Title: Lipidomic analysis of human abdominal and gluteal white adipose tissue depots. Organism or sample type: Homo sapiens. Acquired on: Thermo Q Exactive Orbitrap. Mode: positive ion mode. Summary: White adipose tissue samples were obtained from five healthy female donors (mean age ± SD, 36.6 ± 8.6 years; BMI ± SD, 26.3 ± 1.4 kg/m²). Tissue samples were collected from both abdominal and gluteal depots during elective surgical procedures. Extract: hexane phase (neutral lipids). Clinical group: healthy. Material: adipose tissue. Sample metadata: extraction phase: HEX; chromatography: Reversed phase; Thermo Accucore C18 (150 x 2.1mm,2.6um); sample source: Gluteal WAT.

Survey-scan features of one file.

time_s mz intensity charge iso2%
818 259.1908 7.7e4 - -
818 527.9056 6.4e4 - -
821 633.5081 4.8e5 1 -
824 508.5098 2.6e5 - -
824 996.3110 2.4e5 1 86
824 713.6119 7.9e4 - -
824 659.2882 6.9e4 - -
826 628.5522 1.1e6 1 10
826 372.3198 1.7e5 - -
826 579.5836 1.2e5 - -
826 804.6722 1.2e5 - -
826 433.3321 1.2e5 - -
826 531.4092 1.0e5 - -
826 785.6274 8.8e4 - -
826 385.8735 8.2e4 - -
826 363.1723 7.6e4 - -
829 313.1437 7.6e5 - -
829 272.2587 7.2e5 - -
829 708.6135 5.6e5 1 -
829 419.3160 5.1e5 - -
829 806.6876 2.9e5 1 -
829 411.3993 2.4e5 - -
829 626.5728 2.4e5 - -
829 704.5832 2.2e5 - -
829 425.1350 2.1e5 - -
829 631.5284 2.0e5 - -
829 428.4260 2.0e5 - -
829 642.5677 1.7e5 - -
829 730.5987 1.4e5 - -
829 879.8189 1.4e5 - -
829 905.8362 1.3e5 - -
829 655.3362 1.3e5 - -
829 781.6749 1.3e5 - -
829 476.3296 1.3e5 - -
829 694.5981 1.1e5 - -
829 342.3735 1.0e5 - -
829 411.1726 9.3e4 - -
829 682.3642 9.1e4 - -
829 560.4721 9.0e4 - -
829 460.3641 6.2e4 - -
832 686.5419 6.2e5 - -
832 646.6147 6.0e5 - -
832 668.5974 3.5e5 - -
832 726.6245 2.4e5 1 -
832 832.7044 2.0e5 1 -
832 464.3745 1.2e5 - -
832 312.2534 9.4e4 - -
832 459.3028 9.3e4 - -
832 255.1596 8.3e4 - -
834 436.3428 1.1e6 - -
834 876.7304 1.4e5 - -
834 392.2653 1.0e5 - -
834 571.4612 9.6e4 - -
834 838.6637 7.7e4 - -
837 578.5881 1.3e6 1 -
837 797.6276 1.2e6 1 17
837 600.5712 4.4e5 1 -
837 813.6018 2.5e5 1 -
837 683.6027 1.7e5 - -
837 820.7024 1.5e5 1 -
837 549.4878 9.4e4 - -
837 378.9010 7.0e4 - -
840 675.4965 3.6e5 1 -
840 853.7294 8.9e4 - -
840 307.8570 6.8e4 - -
842 771.6118 1.3e6 1 14
842 737.5706 3.0e5 1 -
842 787.5858 2.8e5 1 -
842 857.6843 1.1e5 - -
842 265.2166 8.6e4 - -
845 711.5543 1.0e6 1 14
845 727.5283 2.9e5 - -
845 269.2267 1.1e5 - -
845 442.1255 8.6e4 - -
845 493.3893 8.2e4 - -
848 628.5525 1.2e6 1 -
848 633.5071 5.7e5 1 -
848 745.5967 3.0e5 1 -
848 852.7300 1.2e5 - -
848 831.6658 9.1e4 - -
848 268.1991 8.0e4 - -
848 561.1106 7.5e4 - -
850 740.6407 4.7e5 1 -
850 755.6556 1.8e5 - -
850 777.6407 1.6e5 - -
850 313.3662 1.2e5 - -
850 818.6888 1.1e5 - -
850 826.7114 9.8e4 - -
850 284.9105 9.2e4 - -
850 530.4064 8.9e4 - -
850 446.8885 8.8e4 - -
850 628.4996 8.8e4 - -
850 279.1804 8.2e4 - -
850 285.3349 8.0e4 - -
850 766.6215 7.1e4 - -
850 522.8534 7.1e4 - -
853 429.2406 1.1e6 1 -
853 685.4369 9.8e5 1 10
853 701.4094 8.1e5 1 -
853 732.6139 6.2e5 1 -
853 701.5121 6.1e5 1 -
853 399.1785 3.6e5 - -
853 437.3464 3.5e5 - -
853 681.4211 3.3e5 1 41
853 902.7476 1.7e5 1 -
853 422.3268 1.5e5 - -
853 637.9712 1.3e5 - -
853 792.7088 1.1e5 - -
853 289.2741 1.0e5 - -
853 457.2717 1.0e5 - -
853 877.7344 9.6e4 - -
853 709.8262 9.1e4 - -
853 263.2373 8.7e4 - -
853 502.4113 8.7e4 - -
853 480.8417 8.3e4 - -
853 439.8726 8.0e4 - -
853 776.6406 6.8e4 - -
856 351.0997 2.9e5 - -
856 437.8758 2.5e5 - -
856 858.7195 1.5e5 - -
856 317.1153 1.1e5 - -
856 372.1364 1.0e5 - -
856 285.2064 8.4e4 - -
856 408.2305 8.0e4 - -
856 328.3578 7.8e4 - -
856 409.2720 7.6e4 - -
858 620.5985 7.9e5 1 -
858 642.5816 4.6e5 1 -
858 758.6304 2.6e5 - -
858 422.8823 1.6e5 - -
858 464.8952 1.0e5 - -
858 396.9073 8.7e4 - -
858 333.3003 8.3e4 - -
858 469.3938 8.3e4 - -
858 651.3360 8.0e4 - -
858 454.8664 7.8e4 - -
864 425.3659 7.8e4 - -
867 782.5836 6.3e5 1 -
867 765.5564 4.5e5 - -
867 787.5389 3.1e5 - -
867 260.9928 2.2e5 - -
867 302.1447 1.7e5 - -
867 642.5677 1.2e5 - -
869 694.5993 2.6e5 1 -
869 928.7608 1.2e5 - -
869 319.2846 7.8e4 - -
869 429.2611 7.5e4 - -
872 469.3296 1.5e5 - -
872 559.5183 1.2e5 - -
872 687.2026 6.8e4 - -
875 369.8882 1.6e5 - -
877 699.5547 1.7e5 1 -
877 720.6146 1.6e5 1 -
877 301.2933 6.7e4 - -
880 666.6043 3.3e5 - -
880 671.5600 2.7e5 - -
880 668.5835 2.4e5 1 -
880 673.5377 1.6e5 - -
880 837.6587 1.5e5 - -
880 863.6756 1.2e5 - -
880 817.5737 6.6e4 - -
883 301.1413 9.0e5 - -
883 393.2989 5.4e5 - -
883 441.2983 3.6e5 - -
883 391.1077 9.5e4 - -
883 929.7649 8.4e4 - -
883 780.6353 7.1e4 - -
885 815.6730 2.2e5 1 -
885 811.7224 1.7e5 - -
885 820.7038 1.3e5 - -
885 725.5709 1.1e5 - -
885 782.6865 9.6e4 - -
885 385.2103 9.5e4 - -
885 455.3141 8.1e4 - -
885 259.1908 7.4e4 - -
885 490.4264 6.3e4 - -
888 335.1256 7.3e5 - -
888 811.6433 1.2e5 - -
888 889.6916 1.2e5 - -
888 558.8581 7.4e4 - -
891 661.5390 1.1e6 1 11
891 508.5461 2.6e5 - -
891 677.5128 2.5e5 1 -
891 784.6428 2.0e5 1 -
891 789.6000 1.7e5 - -
891 884.7365 1.4e5 1 -
891 799.6431 9.9e4 - -
891 281.1741 8.9e4 - -
891 454.2935 8.3e4 - -
891 864.6780 7.3e4 - -
893 763.5860 1.9e5 - -
893 552.1977 9.3e4 - -
893 859.7248 8.1e4 - -
893 378.9009 7.9e4 - -
893 424.2031 7.5e4 - -
893 709.8253 7.3e4 - -
896 645.5436 1.2e6 1 -
896 640.5884 1.1e6 1 -
896 632.6349 1.0e6 1 -
896 638.6567 5.4e5 1 -
896 654.6168 4.1e5 - -
896 759.6364 1.4e5 - -
896 916.7094 8.1e4 - -
896 761.2213 7.9e4 - -
899 634.6145 2.9e5 - -
899 744.6140 1.8e5 - -
901 839.6741 7.0e5 1 -
901 813.6583 4.2e5 1 -
901 549.9188 8.0e4 - -
901 922.7716 8.0e4 - -
901 266.1731 7.3e4 - -
904 834.7192 8.2e5 1 -
904 808.7033 4.6e5 1 -
904 881.6620 1.2e5 - -
904 855.6473 1.1e5 - -
904 910.7547 8.7e4 - -
907 860.7347 8.4e5 1 -
907 865.6900 7.7e5 1 -
907 904.7607 6.0e5 1 -
907 619.5283 4.4e5 1 -
907 909.7192 2.2e5 1 50
907 614.5727 2.0e5 - -
907 731.5493 1.5e5 - -
907 915.7067 1.1e5 - -
907 702.5380 1.0e5 - -
907 433.3319 9.9e4 - -
907 817.5728 7.7e4 - -
907 502.3747 7.3e4 - -
909 770.6287 1.3e5 - -
909 478.8445 1.2e5 - -
909 272.9448 1.1e5 - -
909 301.9006 9.0e4 - -
909 549.4882 8.4e4 - -
909 333.3002 8.1e4 - -
912 755.5599 7.2e5 1 19
912 648.6299 4.1e5 1 -
912 883.7017 1.2e5 - -
915 878.7448 3.2e5 1 -
915 789.6797 1.5e5 - -
915 353.2689 9.3e4 - -
915 429.2610 8.3e4 - -
915 328.3577 7.6e4 - -
917 729.5448 9.4e5 1 -
917 930.7761 5.3e5 1 -
917 781.5756 4.3e5 - -
917 935.7348 1.9e5 1 -
917 853.7294 1.4e5 - -
917 852.7288 1.0e5 - -
920 628.6013 1.2e6 1 -
920 779.6596 1.3e5 - -
920 417.3461 1.1e5 - -
920 933.7951 9.7e4 - -
920 261.1114 9.5e4 - -
920 252.9974 8.9e4 - -
923 703.5286 1.1e6 1 -
923 379.9170 2.8e5 - -
923 794.6870 2.5e5 1 -
923 799.6418 1.9e5 - -
923 537.5724 1.7e5 - -
923 409.3317 9.7e4 - -
923 279.1804 7.4e4 - -
925 811.6671 1.2e5 - -
925 935.8098 1.2e5 - -
925 816.6166 9.5e4 - -
928 791.6171 1.2e6 1 -
928 807.5906 2.8e5 1 -
928 939.7594 1.9e5 - -
928 342.8691 9.6e4 - -
931 697.6178 3.5e5 - -
931 299.1105 2.3e5 - -
931 768.6709 1.4e5 - -
931 773.6255 1.2e5 - -
931 442.3020 1.1e5 - -
931 330.2641 7.7e4 - -
933 656.5833 1.2e6 1 -
933 891.7060 8.4e5 1 -
933 661.5387 6.9e5 - -
933 675.5542 2.2e5 1 -
933 425.2153 2.2e5 - -
933 907.6774 1.1e5 - -
936 886.7503 9.4e5 1 -
936 782.5817 4.1e5 1 -
936 784.6453 3.7e5 1 -
936 789.6009 2.8e5 1 -
936 909.7927 1.5e5 - -
936 804.6718 1.3e5 - -
936 954.7758 1.2e5 - -
936 385.1544 9.3e4 - -
936 480.8412 7.5e4 - -
939 648.6300 1.1e6 1 -
939 414.2701 1.1e6 1 -
939 670.6104 7.7e5 1 -
939 622.6141 7.6e5 1 -
939 644.5962 5.1e5 1 -
939 451.2308 3.5e5 - -
939 836.6774 2.3e5 1 -
939 269.2266 1.9e5 - -
939 841.6329 1.8e5 - -
939 412.8538 1.0e5 - -
939 655.5711 8.7e4 - -
941 423.1995 3.4e5 - -
941 710.5937 1.1e5 - -
941 659.9841 8.5e4 - -
941 696.5790 7.7e4 - -
944 818.6366 4.4e5 - -
944 833.6064 2.1e5 1 -
944 743.5593 1.1e5 - -
944 349.0604 1.1e5 - -
944 881.6627 7.8e4 - -
947 722.6300 9.3e5 1 -
947 727.5857 5.9e5 1 -
947 536.4385 4.6e5 1 -
947 583.8799 1.7e5 - -
947 336.1290 1.6e5 - -
947 272.9448 8.2e4 - -
947 552.1979 7.9e4 - -
949 810.6619 4.6e5 1 -
949 815.6173 3.6e5 - -
949 284.9104 9.1e4 - -
949 736.6094 8.6e4 - -
952 696.6143 7.5e5 - -
952 701.5701 4.5e5 1 -
952 490.8702 1.0e5 - -
952 644.4951 9.1e4 - -
955 886.7002 1.4e5 - -
955 830.6889 1.1e5 - -
955 259.1907 8.9e4 - -
958 753.6015 4.1e5 1 -
958 779.6168 2.4e5 1 -
958 848.7348 1.6e5 - -
958 853.6894 1.5e5 - -
960 843.7039 1.3e6 1 15
960 912.7666 8.0e5 1 -
960 620.6347 7.3e5 1 -
960 917.7218 6.9e5 1 -
960 748.6454 6.0e5 1 -
960 810.7180 4.4e5 1 -
960 815.6717 3.4e5 1 -
960 642.6171 2.5e5 - -
960 938.7821 1.8e5 - -
960 822.7200 1.3e5 - -
963 911.7045 3.1e5 1 -
963 775.6647 2.1e5 - -
963 944.7427 1.6e5 - -
963 941.8025 1.1e5 - -
966 980.2786 1.0e6 1 92
966 812.7314 3.4e5 - -
966 817.6887 2.5e5 - -
966 874.7497 2.3e5 - -
966 493.4257 2.0e5 - -
966 879.7055 1.9e5 - -
966 521.4569 1.7e5 - -
968 817.6329 8.4e5 - -
968 439.3149 1.3e5 - -
968 275.2584 1.2e5 - -
971 705.5437 8.3e5 1 -
971 883.6788 5.6e5 1 -
971 519.4411 1.7e5 - -
971 465.3941 1.6e5 - -
971 773.5463 1.4e5 - -
971 854.7409 1.2e5 - -
974 932.7910 1.3e6 1 -
974 937.7500 4.2e5 1 -
974 786.5980 2.0e5 - -
974 943.7376 1.8e5 - -
974 781.6743 1.6e5 - -
974 902.7441 1.5e5 - -
974 826.5788 1.4e5 - -
974 573.4888 1.1e5 - -
974 269.2478 1.0e5 - -
976 772.6450 1.0e6 1 -
976 911.7366 6.0e5 1 21
976 935.7085 4.2e5 1 -
976 636.6293 3.6e5 - -
976 777.6006 3.2e5 - -
976 835.6042 2.3e5 - -
976 857.6637 2.3e5 - -
976 736.7145 2.2e5 1 -
976 754.6540 1.8e5 - -
976 529.4622 1.6e5 - -
976 793.7067 1.4e5 - -
976 909.7898 1.3e5 - -
976 411.1195 9.7e4 - -
979 824.6762 4.7e5 1 -
979 410.8568 1.8e5 - -
979 829.6326 1.6e5 - -
979 491.4104 1.6e5 - -
979 354.8948 1.4e5 - -
982 936.8219 3.2e5 - -
982 736.5910 1.8e5 - -
982 304.1547 1.1e5 - -
982 629.5543 1.0e5 - -
984 909.6939 7.1e5 1 -
984 746.6297 5.2e5 - -
984 881.7611 3.8e5 - -
984 806.6863 3.6e5 1 -
984 880.7581 3.3e5 - -
984 437.3627 2.5e5 - -
984 736.5769 2.2e5 1 -
984 624.8481 1.8e5 - -
